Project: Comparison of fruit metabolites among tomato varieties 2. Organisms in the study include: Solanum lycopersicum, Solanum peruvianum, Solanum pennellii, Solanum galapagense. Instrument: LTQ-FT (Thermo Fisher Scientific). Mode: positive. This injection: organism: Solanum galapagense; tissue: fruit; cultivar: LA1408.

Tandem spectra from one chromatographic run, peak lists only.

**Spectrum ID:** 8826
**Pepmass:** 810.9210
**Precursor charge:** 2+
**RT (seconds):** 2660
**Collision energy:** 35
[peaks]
666.033 (25)
679.816 (63)
680.492 (40)
722.672 (26)
727.805 (8)
736.303 (100)
736.959 (93)
788.326 (37)
793.158 (19)
994.461 (7)
1065.413 (14)
1164.493 (34)
1165.478 (16)
1221.503 (18)

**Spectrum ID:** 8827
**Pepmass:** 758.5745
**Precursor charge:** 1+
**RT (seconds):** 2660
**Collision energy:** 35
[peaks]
319.293 (13)
439.118 (18)
444.785 (14)
452.029 (11)
478.353 (57)
496.567 (100)
502.466 (19)
521.537 (8)
532.623 (7)
573.668 (11)
605.572 (20)
616.499 (41)
617.406 (86)
631.622 (37)

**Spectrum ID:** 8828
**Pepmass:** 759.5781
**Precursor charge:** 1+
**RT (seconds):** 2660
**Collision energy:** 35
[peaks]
284.193 (17)
391.022 (22)
478.503 (16)
496.574 (100)
497.299 (48)
502.416 (96)
503.465 (35)
576.585 (21)
579.023 (29)
616.591 (14)
618.423 (43)
704.233 (16)
740.923 (25)
742.376 (14)

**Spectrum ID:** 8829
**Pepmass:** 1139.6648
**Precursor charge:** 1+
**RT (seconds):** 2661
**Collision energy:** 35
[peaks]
1010.495 (4)
1053.539 (3)
1081.564 (100)
1082.511 (3)
1111.523 (3)
1121.521 (38)

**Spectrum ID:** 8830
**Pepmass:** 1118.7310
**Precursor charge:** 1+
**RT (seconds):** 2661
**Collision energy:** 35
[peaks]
383.972 (41)
430.073 (62)
496.228 (78)
763.370 (32)
838.411 (63)
920.311 (48)
956.654 (62)
964.149 (32)
1074.736 (13)
1091.166 (100)

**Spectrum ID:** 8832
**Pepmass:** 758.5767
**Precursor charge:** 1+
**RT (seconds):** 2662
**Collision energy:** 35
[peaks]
282.349 (9)
317.102 (7)
409.664 (12)
478.298 (57)
496.279 (62)
502.492 (100)
503.192 (25)
520.634 (6)
573.186 (9)
575.656 (9)
616.824 (39)
617.615 (86)
621.243 (10)
722.362 (8)

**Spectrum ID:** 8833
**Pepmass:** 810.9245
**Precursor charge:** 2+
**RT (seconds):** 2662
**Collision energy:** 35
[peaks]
666.024 (19)
680.051 (52)
722.689 (15)
727.587 (8)
736.565 (100)
737.455 (7)
788.077 (16)
793.111 (6)
1065.503 (9)
1066.609 (5)
1164.500 (17)
1165.584 (11)
1221.432 (7)
1222.505 (5)

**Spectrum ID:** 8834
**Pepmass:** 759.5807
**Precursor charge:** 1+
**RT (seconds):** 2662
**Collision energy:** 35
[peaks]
407.223 (39)
478.516 (39)
479.390 (42)
496.283 (56)
497.465 (73)
502.426 (100)
575.596 (27)
616.033 (34)
618.520 (48)
691.466 (37)
699.951 (39)
715.706 (52)
723.021 (36)
741.376 (31)

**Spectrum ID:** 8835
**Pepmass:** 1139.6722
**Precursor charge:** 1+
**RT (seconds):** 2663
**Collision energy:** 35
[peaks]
1010.557 (4)
1053.563 (4)
1081.540 (100)
1082.559 (3)
1111.587 (3)
1121.566 (39)

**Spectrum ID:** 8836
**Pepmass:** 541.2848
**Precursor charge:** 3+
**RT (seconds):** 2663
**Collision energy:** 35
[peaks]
491.374 (13)
497.701 (3)
509.718 (11)
525.607 (6)
582.738 (2)
680.043 (5)
736.570 (100)
737.396 (3)

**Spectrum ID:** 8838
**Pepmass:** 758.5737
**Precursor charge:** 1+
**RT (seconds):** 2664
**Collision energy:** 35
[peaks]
312.316 (38)
335.395 (23)
369.031 (28)
406.202 (38)
473.304 (18)
496.313 (100)
502.427 (96)
518.500 (21)
520.413 (21)
546.620 (26)
547.429 (24)
617.502 (58)
629.915 (20)
721.563 (19)

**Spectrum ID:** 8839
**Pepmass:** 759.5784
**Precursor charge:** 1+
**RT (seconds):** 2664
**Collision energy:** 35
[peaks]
298.339 (12)
425.517 (16)
482.230 (14)
496.311 (45)
497.474 (32)
502.456 (100)
503.514 (35)
533.452 (17)
574.753 (40)
590.678 (14)
618.521 (43)
662.637 (35)
703.613 (14)
721.545 (15)

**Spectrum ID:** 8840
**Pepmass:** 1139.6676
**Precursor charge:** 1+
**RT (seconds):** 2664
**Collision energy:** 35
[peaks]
1010.580 (4)
1053.549 (2)
1081.527 (100)
1082.523 (5)
1111.686 (3)
1121.605 (42)
1122.553 (2)

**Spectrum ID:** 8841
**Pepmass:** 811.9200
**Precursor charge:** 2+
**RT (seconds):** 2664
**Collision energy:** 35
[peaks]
666.813 (12)
680.265 (31)
680.995 (37)
723.558 (12)
736.823 (59)
737.519 (100)
788.795 (20)
789.501 (8)
794.187 (14)
1066.443 (8)
1164.505 (8)
1165.581 (11)
1166.572 (14)
1223.496 (8)

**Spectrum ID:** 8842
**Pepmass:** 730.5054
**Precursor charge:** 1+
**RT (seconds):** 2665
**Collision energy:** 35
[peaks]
589.456 (100)
712.559 (3)

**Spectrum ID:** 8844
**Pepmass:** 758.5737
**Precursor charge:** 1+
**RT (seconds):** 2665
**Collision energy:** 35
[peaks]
317.278 (18)
359.333 (13)
478.041 (44)
496.322 (65)
502.465 (44)
523.547 (17)
528.459 (15)
599.353 (18)
616.292 (46)
617.368 (100)
660.186 (12)
660.925 (16)
714.353 (13)
739.990 (35)

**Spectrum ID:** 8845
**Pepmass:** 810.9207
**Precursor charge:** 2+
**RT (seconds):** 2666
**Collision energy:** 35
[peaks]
666.057 (16)
679.878 (36)
680.493 (25)
722.627 (16)
728.087 (7)
736.565 (100)
737.405 (10)
788.071 (18)
793.282 (12)
1065.419 (9)
1164.448 (18)
1165.494 (8)
1221.551 (6)
1222.584 (5)

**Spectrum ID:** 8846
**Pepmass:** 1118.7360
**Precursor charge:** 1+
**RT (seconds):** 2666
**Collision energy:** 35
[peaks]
496.404 (34)
892.517 (100)
972.589 (45)
1019.577 (43)
1030.570 (41)
1059.624 (40)
1074.863 (15)
1100.363 (10)
1102.026 (66)

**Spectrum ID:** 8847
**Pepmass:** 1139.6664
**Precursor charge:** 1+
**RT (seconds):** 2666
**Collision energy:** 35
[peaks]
1010.624 (5)
1053.574 (3)
1081.562 (100)
1082.501 (3)
1111.563 (2)
1121.560 (35)

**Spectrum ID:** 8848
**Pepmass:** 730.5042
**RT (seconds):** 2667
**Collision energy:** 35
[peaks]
277.177 (2)
589.366 (100)
712.427 (3)

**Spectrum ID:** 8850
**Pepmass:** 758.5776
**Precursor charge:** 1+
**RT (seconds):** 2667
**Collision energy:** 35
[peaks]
318.990 (16)
419.728 (14)
478.335 (82)
496.350 (94)
502.339 (100)
520.442 (9)
556.342 (42)
575.810 (24)
589.571 (7)
603.528 (12)
617.512 (35)
681.640 (22)
722.333 (26)
740.403 (19)

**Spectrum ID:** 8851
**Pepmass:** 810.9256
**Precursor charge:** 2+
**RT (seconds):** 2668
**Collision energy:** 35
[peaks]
665.795 (16)
666.483 (12)
679.823 (64)
680.492 (30)
722.391 (11)
723.144 (15)
736.276 (100)
736.961 (92)
787.824 (20)
788.575 (17)
793.304 (14)
1065.507 (14)
1164.464 (31)
1165.501 (15)

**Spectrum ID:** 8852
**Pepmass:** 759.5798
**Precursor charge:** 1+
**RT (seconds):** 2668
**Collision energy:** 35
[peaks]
418.862 (13)
478.394 (60)
481.099 (17)
496.446 (31)
502.433 (100)
505.069 (12)
520.196 (10)
580.551 (13)
614.262 (12)
617.336 (16)
618.361 (16)
716.167 (22)
723.506 (14)
740.737 (20)

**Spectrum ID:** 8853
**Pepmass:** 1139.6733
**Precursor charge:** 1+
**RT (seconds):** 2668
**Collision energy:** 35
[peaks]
1010.529 (4)
1053.529 (3)
1081.527 (100)
1082.432 (4)
1111.646 (2)
1121.611 (36)

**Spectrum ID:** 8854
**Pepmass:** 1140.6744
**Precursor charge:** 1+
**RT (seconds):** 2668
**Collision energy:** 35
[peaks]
1010.510 (2)
1011.508 (4)
1054.648 (3)
1081.626 (40)
1082.586 (100)
1112.581 (4)
1121.584 (14)
1122.558 (42)

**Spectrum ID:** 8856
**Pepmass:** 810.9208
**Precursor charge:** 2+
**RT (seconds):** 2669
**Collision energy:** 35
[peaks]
666.034 (16)
680.042 (54)
680.956 (6)
722.538 (13)
736.530 (100)
737.411 (10)
787.772 (11)
788.538 (11)
793.071 (9)
1065.420 (7)
1164.485 (17)
1165.573 (9)
1221.513 (7)
1222.517 (5)

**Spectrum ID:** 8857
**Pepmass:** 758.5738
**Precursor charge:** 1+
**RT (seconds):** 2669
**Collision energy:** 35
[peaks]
415.315 (9)
479.259 (21)
496.452 (83)
502.384 (100)
615.628 (19)
617.421 (83)
676.010 (10)
690.178 (9)
730.482 (5)
731.214 (7)
740.370 (10)

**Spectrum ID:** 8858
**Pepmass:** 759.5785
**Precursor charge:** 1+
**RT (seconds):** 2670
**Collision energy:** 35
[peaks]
391.399 (24)
478.534 (61)
479.424 (26)
496.523 (100)
497.497 (63)
502.333 (70)
503.350 (66)
576.436 (31)
589.745 (30)
608.101 (34)
647.267 (26)
698.621 (28)
716.406 (19)
741.655 (49)

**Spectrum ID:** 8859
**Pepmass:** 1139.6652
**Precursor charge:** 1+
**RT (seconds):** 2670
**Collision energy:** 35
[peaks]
1010.411 (4)
1053.544 (3)
1081.534 (100)
1082.566 (3)
1111.541 (3)
1121.587 (38)

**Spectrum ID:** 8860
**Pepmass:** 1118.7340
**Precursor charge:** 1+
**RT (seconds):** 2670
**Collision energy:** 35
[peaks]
574.013 (42)
780.561 (100)
998.825 (14)
1023.269 (71)
1100.533 (21)

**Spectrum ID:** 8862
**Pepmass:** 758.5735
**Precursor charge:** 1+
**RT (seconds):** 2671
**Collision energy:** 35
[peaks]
367.095 (13)
388.668 (20)
443.280 (9)
450.440 (15)
478.430 (47)
488.287 (33)
496.538 (100)
502.410 (56)
573.029 (13)
574.035 (9)
614.345 (13)
617.442 (66)
697.225 (15)
740.541 (23)

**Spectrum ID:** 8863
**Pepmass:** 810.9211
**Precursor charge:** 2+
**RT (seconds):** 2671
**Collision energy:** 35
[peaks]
666.037 (14)
679.794 (28)
680.495 (26)
722.332 (6)
723.091 (5)
727.884 (5)
736.560 (100)
737.410 (8)
788.107 (15)
793.589 (6)
1065.442 (5)
1164.479 (13)
1165.450 (10)
1221.581 (8)

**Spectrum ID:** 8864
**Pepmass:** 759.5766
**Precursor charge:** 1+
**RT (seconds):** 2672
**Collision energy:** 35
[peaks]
461.279 (31)
478.859 (60)
496.378 (100)
497.428 (46)
502.428 (48)
503.163 (70)
503.782 (45)
520.212 (31)
533.343 (39)
574.501 (28)
575.518 (30)
617.714 (68)
618.580 (25)
741.363 (38)

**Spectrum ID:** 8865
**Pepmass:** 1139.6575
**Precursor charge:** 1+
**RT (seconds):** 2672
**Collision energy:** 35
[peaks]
1010.582 (3)
1053.595 (3)
1081.529 (100)
1082.571 (3)
1111.628 (3)
1121.614 (41)

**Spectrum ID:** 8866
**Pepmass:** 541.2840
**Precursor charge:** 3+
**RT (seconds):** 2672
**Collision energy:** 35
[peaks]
491.414 (12)
498.017 (3)
509.747 (9)
525.733 (7)
582.946 (3)
680.100 (5)
736.609 (100)
737.415 (2)

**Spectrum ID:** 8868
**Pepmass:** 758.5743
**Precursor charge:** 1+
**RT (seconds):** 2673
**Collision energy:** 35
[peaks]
304.286 (16)
426.376 (18)
454.386 (39)
476.014 (22)
478.262 (19)
496.359 (74)
502.384 (100)
547.459 (19)
615.361 (37)
617.007 (29)
617.634 (92)
711.805 (27)
715.573 (16)
731.305 (11)

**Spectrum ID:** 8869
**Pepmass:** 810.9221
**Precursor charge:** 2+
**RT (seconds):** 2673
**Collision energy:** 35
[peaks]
666.130 (18)
679.871 (35)
680.491 (22)
722.591 (13)
727.810 (4)
736.562 (100)
737.452 (7)
788.123 (13)
793.172 (7)
793.868 (4)
1065.450 (7)
1164.448 (14)
1165.515 (8)
1221.491 (7)

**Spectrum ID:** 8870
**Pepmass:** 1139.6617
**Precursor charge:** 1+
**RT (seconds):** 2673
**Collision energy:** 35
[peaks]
1010.518 (4)
1053.731 (2)
1081.537 (100)
1082.589 (3)
1111.560 (3)
1121.570 (36)

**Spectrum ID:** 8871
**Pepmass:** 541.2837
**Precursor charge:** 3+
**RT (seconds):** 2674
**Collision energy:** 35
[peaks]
491.374 (16)
497.703 (3)
509.706 (8)
525.576 (5)
582.634 (2)
626.258 (2)
680.059 (6)
736.531 (100)
737.386 (5)

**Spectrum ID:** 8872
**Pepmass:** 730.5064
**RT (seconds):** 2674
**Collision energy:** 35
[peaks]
589.419 (100)
712.543 (2)

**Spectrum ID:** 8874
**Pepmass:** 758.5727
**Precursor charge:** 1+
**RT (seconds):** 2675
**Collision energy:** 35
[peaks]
253.031 (12)
432.203 (20)
478.433 (61)
496.295 (59)
501.232 (11)
502.404 (98)
520.234 (35)
573.418 (21)
616.500 (34)
617.528 (100)
629.959 (25)
712.619 (24)
715.224 (11)
717.588 (20)

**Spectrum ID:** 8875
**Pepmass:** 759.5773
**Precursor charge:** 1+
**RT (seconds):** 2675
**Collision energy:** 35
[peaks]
281.022 (37)
291.262 (17)
319.885 (29)
448.544 (19)
478.480 (93)
496.387 (83)
497.403 (50)
502.244 (100)
503.490 (43)
540.302 (15)
576.474 (19)
618.214 (17)
704.637 (17)
723.469 (16)

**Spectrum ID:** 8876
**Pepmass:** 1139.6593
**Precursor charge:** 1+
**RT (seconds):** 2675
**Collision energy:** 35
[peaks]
1010.594 (4)
1053.571 (3)
1081.565 (100)
1082.623 (3)
1111.447 (2)
1121.591 (42)

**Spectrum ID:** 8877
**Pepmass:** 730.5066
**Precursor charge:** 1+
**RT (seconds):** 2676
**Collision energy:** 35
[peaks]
589.368 (100)

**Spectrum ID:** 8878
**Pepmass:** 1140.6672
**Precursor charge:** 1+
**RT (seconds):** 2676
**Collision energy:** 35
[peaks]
1010.527 (4)
1011.624 (3)
1053.558 (2)
1054.584 (3)
1081.558 (100)
1082.571 (82)
1111.577 (3)
1112.614 (2)
1121.572 (35)
1122.583 (35)

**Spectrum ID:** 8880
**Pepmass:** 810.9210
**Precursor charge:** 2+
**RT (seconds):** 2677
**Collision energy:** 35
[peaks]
666.019 (20)
680.038 (79)
680.906 (9)
722.685 (23)
727.753 (8)
736.273 (100)
736.981 (78)
787.839 (16)
788.583 (11)
793.065 (9)
1065.439 (10)
1164.434 (28)
1165.536 (17)
1221.558 (12)

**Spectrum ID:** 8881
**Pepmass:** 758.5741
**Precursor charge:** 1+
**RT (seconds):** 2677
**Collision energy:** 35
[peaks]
390.915 (23)
419.311 (9)
478.334 (71)
496.418 (87)
500.164 (11)
502.313 (92)
518.438 (12)
553.502 (28)
558.927 (48)
573.564 (18)
616.491 (23)
617.353 (100)
660.498 (11)
713.510 (17)

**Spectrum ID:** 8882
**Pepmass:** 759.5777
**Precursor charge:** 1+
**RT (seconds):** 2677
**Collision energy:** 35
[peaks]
478.180 (16)
479.267 (38)
495.579 (16)
496.387 (100)
497.283 (36)
502.383 (52)
503.401 (34)
563.463 (19)
575.630 (20)
576.492 (26)
579.361 (30)
618.362 (25)
668.723 (17)
740.786 (14)

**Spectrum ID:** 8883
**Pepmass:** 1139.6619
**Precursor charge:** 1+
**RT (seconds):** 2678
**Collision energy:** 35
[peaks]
1010.569 (4)
1053.492 (3)
1081.519 (100)
1082.525 (4)
1111.546 (3)
1121.592 (37)

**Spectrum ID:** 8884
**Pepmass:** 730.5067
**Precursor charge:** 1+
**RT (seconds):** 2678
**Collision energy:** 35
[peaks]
589.382 (100)
712.499 (3)

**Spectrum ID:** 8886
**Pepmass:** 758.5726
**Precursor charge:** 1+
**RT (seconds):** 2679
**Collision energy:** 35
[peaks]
454.452 (12)
478.447 (66)
496.299 (37)
502.113 (35)
502.744 (24)
520.493 (11)
553.574 (25)
575.693 (28)
616.390 (32)
617.402 (100)
652.453 (15)
732.855 (11)
736.306 (11)
740.591 (11)

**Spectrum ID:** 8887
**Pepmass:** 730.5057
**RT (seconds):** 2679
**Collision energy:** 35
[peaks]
589.346 (100)
712.423 (2)

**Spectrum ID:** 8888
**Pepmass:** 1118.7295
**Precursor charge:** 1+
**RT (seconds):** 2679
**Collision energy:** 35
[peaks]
419.373 (94)
486.227 (56)
778.360 (100)
795.154 (57)
820.566 (47)
838.263 (20)
956.065 (30)
1008.130 (67)
1100.862 (22)

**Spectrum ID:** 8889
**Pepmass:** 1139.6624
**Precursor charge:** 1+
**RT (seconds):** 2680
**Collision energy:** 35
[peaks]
1010.524 (4)
1053.572 (2)
1081.551 (100)
1082.588 (2)
1111.644 (3)
1121.595 (39)

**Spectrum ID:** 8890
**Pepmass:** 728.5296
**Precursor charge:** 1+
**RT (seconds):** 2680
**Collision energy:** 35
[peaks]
434.434 (25)
460.332 (13)
468.533 (18)
500.551 (44)
513.548 (15)
545.594 (9)
572.008 (13)
587.524 (100)
599.268 (9)
602.673 (14)
638.204 (18)
682.440 (13)
687.553 (46)
710.873 (15)

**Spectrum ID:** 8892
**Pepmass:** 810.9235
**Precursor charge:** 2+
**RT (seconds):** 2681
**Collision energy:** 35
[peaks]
666.012 (21)
679.871 (62)
680.501 (31)
722.397 (13)
723.048 (9)
736.282 (100)
736.966 (87)
787.869 (19)
788.588 (15)
793.631 (9)
1065.395 (12)
1164.482 (32)
1165.444 (15)
1221.522 (15)

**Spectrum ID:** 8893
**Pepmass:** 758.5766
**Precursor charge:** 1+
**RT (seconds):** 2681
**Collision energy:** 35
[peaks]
248.958 (9)
333.287 (10)
443.157 (11)
478.450 (28)
496.349 (38)
502.355 (29)
506.808 (17)
520.526 (19)
573.491 (16)
599.672 (31)
616.332 (100)
617.353 (100)
722.603 (15)
729.991 (9)

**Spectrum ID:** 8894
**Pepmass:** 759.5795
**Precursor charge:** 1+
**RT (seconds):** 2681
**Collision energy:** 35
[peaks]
447.515 (23)
478.527 (100)
496.373 (71)
497.308 (58)
502.317 (39)
503.364 (81)
521.432 (16)
553.381 (14)
618.537 (62)
625.389 (14)
677.638 (18)
716.472 (14)
733.307 (34)
741.215 (18)

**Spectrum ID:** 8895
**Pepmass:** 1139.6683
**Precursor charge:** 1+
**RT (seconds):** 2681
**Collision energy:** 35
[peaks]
1010.443 (4)
1053.589 (3)
1081.556 (100)
1082.668 (3)
1111.542 (3)
1121.592 (40)

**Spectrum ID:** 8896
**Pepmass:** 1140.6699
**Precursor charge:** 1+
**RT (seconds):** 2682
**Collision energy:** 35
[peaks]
1010.550 (3)
1011.613 (4)
1054.579 (3)
1081.579 (47)
1082.564 (100)
1112.637 (3)
1121.720 (20)
1122.641 (38)

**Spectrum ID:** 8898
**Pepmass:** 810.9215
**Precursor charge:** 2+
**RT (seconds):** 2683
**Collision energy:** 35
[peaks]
666.084 (15)
679.773 (30)
680.387 (18)
722.588 (11)
736.519 (100)
737.410 (14)
787.727 (9)
788.472 (12)
793.215 (7)
801.607 (6)
1065.474 (9)
1164.547 (17)
1165.529 (9)
1221.492 (5)

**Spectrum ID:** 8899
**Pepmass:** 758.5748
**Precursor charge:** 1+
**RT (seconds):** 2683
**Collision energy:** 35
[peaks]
340.893 (16)
353.421 (7)
382.734 (7)
478.561 (26)
487.901 (8)
496.516 (21)
502.441 (52)
615.119 (6)
616.444 (28)
617.493 (100)
678.476 (10)
709.455 (8)
731.028 (8)
740.211 (9)

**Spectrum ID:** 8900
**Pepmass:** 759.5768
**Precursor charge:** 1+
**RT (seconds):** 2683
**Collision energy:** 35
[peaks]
478.201 (78)
479.399 (27)
496.358 (61)
498.336 (22)
502.421 (100)
503.380 (57)
520.096 (88)
575.593 (23)
585.548 (18)
617.535 (19)
618.306 (49)
715.300 (20)
741.066 (17)
750.464 (36)

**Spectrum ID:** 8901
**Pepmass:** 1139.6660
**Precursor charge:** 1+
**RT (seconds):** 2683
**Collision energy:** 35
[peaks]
1010.535 (4)
1053.569 (3)
1081.509 (100)
1082.554 (2)
1111.680 (4)
1121.592 (36)

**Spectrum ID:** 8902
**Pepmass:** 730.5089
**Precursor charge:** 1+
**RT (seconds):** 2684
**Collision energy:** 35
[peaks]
589.391 (100)
712.548 (3)

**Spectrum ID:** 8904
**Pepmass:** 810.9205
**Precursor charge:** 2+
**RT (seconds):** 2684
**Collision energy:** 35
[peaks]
666.055 (14)
680.028 (47)
680.983 (4)
722.622 (13)
727.823 (5)
736.547 (100)
737.364 (9)
788.063 (14)
793.216 (7)
1065.418 (8)
1164.544 (16)
1165.514 (11)
1221.390 (7)
1222.473 (4)

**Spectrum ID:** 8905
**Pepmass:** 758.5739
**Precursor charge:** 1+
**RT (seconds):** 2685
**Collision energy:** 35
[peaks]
379.296 (6)
478.471 (15)
496.251 (32)
502.427 (54)
520.246 (19)
573.466 (7)
575.188 (8)
616.305 (53)
617.506 (100)
641.860 (7)
663.553 (6)
685.614 (11)
727.225 (9)
740.474 (14)

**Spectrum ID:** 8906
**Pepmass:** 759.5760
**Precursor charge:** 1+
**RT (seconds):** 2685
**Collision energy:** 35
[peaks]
478.817 (100)
496.398 (27)
502.568 (73)
503.453 (32)
576.032 (19)
609.229 (23)
618.116 (81)
618.761 (43)
632.284 (23)
669.138 (45)
697.444 (19)
733.018 (27)
740.681 (30)
741.490 (46)

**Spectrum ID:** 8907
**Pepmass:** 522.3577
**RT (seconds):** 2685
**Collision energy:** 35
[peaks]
184.112 (35)
504.338 (100)

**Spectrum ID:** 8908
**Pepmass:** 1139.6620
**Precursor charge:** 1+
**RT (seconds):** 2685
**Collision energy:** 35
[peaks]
1010.471 (4)
1053.547 (2)
1081.559 (100)
1082.487 (3)
1111.527 (2)
1121.535 (39)

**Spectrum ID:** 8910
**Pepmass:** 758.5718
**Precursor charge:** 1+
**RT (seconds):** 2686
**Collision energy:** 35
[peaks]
273.777 (3)
326.354 (3)
478.312 (23)
496.283 (18)
502.360 (16)
522.952 (3)
561.325 (4)
580.451 (9)
615.467 (3)
616.396 (36)
617.458 (100)
711.929 (4)
740.226 (4)
741.014 (5)

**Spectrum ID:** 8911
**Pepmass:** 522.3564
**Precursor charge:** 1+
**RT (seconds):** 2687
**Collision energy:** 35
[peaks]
184.089 (35)
504.362 (100)

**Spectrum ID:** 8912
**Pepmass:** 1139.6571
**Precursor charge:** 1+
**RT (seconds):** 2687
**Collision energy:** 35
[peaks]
1010.527 (5)
1053.521 (4)
1081.501 (100)
1082.539 (4)
1111.568 (3)
1121.570 (37)

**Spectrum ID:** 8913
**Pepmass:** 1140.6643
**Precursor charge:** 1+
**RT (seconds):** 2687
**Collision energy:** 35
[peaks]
1010.556 (3)
1011.580 (3)
1053.571 (2)
1054.576 (3)
1081.595 (88)
1082.592 (100)
1111.698 (2)
1112.699 (3)
1121.611 (33)
1122.577 (41)

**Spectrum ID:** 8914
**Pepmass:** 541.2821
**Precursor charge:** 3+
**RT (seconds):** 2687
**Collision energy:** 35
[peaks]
491.449 (13)
497.740 (3)
509.696 (6)
525.611 (6)
680.033 (4)
736.512 (100)
737.422 (4)

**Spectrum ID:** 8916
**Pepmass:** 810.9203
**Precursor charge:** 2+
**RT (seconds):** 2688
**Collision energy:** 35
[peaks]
666.079 (10)
680.029 (41)
722.579 (10)
727.802 (5)
736.533 (100)
737.461 (7)
788.092 (18)
792.878 (4)
793.565 (6)
1065.429 (7)
1164.508 (15)
1165.572 (8)
1221.501 (5)
1222.452 (6)

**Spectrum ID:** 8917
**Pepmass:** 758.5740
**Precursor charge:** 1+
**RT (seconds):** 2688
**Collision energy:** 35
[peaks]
478.418 (22)
496.520 (9)
502.459 (43)
522.375 (8)
573.433 (3)
594.554 (4)
599.770 (9)
616.251 (63)
617.452 (100)
704.613 (9)
713.127 (6)
740.763 (5)
741.501 (4)
748.512 (16)

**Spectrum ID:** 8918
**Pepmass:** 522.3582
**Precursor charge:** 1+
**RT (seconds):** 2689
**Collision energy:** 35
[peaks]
184.138 (36)
504.367 (100)

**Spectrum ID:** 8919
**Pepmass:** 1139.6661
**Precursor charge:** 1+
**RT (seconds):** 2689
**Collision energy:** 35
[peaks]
1010.586 (4)
1053.507 (3)
1081.568 (100)
1082.649 (4)
1111.530 (3)
1121.551 (38)

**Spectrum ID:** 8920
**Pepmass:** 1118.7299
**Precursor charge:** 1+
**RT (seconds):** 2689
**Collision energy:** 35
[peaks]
496.375 (100)
497.250 (21)
634.254 (41)
649.790 (62)
665.286 (21)
806.662 (44)
811.352 (9)
836.611 (17)
907.556 (61)
920.193 (32)
944.615 (51)
1100.470 (43)

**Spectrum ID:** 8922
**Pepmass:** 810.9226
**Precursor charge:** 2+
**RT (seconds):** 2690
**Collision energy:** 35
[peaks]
666.009 (14)
680.017 (52)
680.905 (6)
722.594 (15)
736.541 (100)
737.466 (15)
788.076 (18)
793.576 (6)
994.512 (6)
1065.377 (9)
1066.459 (5)
1164.521 (19)
1165.470 (11)
1221.524 (7)

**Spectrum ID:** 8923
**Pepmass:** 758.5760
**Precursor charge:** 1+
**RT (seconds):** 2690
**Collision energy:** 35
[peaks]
496.454 (27)
501.815 (8)
502.544 (27)
547.253 (6)
575.616 (7)
596.616 (9)
615.244 (9)
616.528 (40)
617.469 (100)
651.045 (6)
697.119 (5)
716.323 (11)
736.536 (10)
741.979 (5)

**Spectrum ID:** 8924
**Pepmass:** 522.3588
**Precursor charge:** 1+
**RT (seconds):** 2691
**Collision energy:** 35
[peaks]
184.101 (33)
504.427 (100)

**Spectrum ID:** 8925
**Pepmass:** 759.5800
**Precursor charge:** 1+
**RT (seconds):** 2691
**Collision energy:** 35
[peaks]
453.254 (25)
479.323 (61)
496.304 (39)
497.040 (51)
502.288 (52)
503.509 (83)
590.606 (28)
605.918 (19)
617.739 (100)
618.602 (31)
703.294 (23)
723.228 (17)
740.406 (26)
741.664 (34)

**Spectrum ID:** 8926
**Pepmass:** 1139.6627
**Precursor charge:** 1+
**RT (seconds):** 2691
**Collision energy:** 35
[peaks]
914.521 (2)
1010.542 (5)
1053.556 (2)
1081.547 (100)
1082.677 (3)
1111.585 (2)
1121.564 (38)

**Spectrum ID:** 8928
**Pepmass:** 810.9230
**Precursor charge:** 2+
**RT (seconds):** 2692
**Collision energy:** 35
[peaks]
666.073 (11)
680.071 (52)
680.973 (7)
722.611 (12)
736.539 (100)
737.396 (12)
787.776 (10)
788.536 (9)
793.482 (5)
1065.473 (8)
1066.579 (4)
1164.556 (16)
1165.547 (8)
1221.475 (5)

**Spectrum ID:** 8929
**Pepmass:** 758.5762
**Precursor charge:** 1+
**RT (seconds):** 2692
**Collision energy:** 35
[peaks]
298.768 (5)
429.023 (8)
446.670 (4)
478.315 (16)
496.378 (25)
502.497 (18)
503.315 (7)
504.429 (4)
561.426 (5)
575.556 (8)
615.260 (5)
616.449 (31)
617.579 (100)
642.545 (6)

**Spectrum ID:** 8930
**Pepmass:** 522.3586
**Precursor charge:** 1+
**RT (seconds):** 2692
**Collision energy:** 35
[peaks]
184.154 (36)
504.379 (100)

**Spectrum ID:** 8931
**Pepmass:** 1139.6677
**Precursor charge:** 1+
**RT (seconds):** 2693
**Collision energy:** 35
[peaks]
1010.487 (4)
1053.545 (3)
1081.576 (100)
1082.601 (3)
1111.537 (3)
1121.563 (39)

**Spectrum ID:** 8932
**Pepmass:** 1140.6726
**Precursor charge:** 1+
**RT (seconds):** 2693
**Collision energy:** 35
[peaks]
915.552 (2)
1011.522 (5)
1054.724 (2)
1081.747 (20)
1082.626 (100)
1083.742 (2)
1112.530 (3)
1122.485 (46)

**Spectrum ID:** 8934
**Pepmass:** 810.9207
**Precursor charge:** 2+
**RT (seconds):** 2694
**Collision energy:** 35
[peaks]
666.071 (25)
679.832 (49)
680.448 (46)
722.355 (9)
723.090 (12)
736.321 (100)
736.948 (75)
788.024 (31)
793.026 (11)
1065.402 (16)
1164.545 (32)
1165.509 (21)
1221.470 (13)
1222.481 (9)
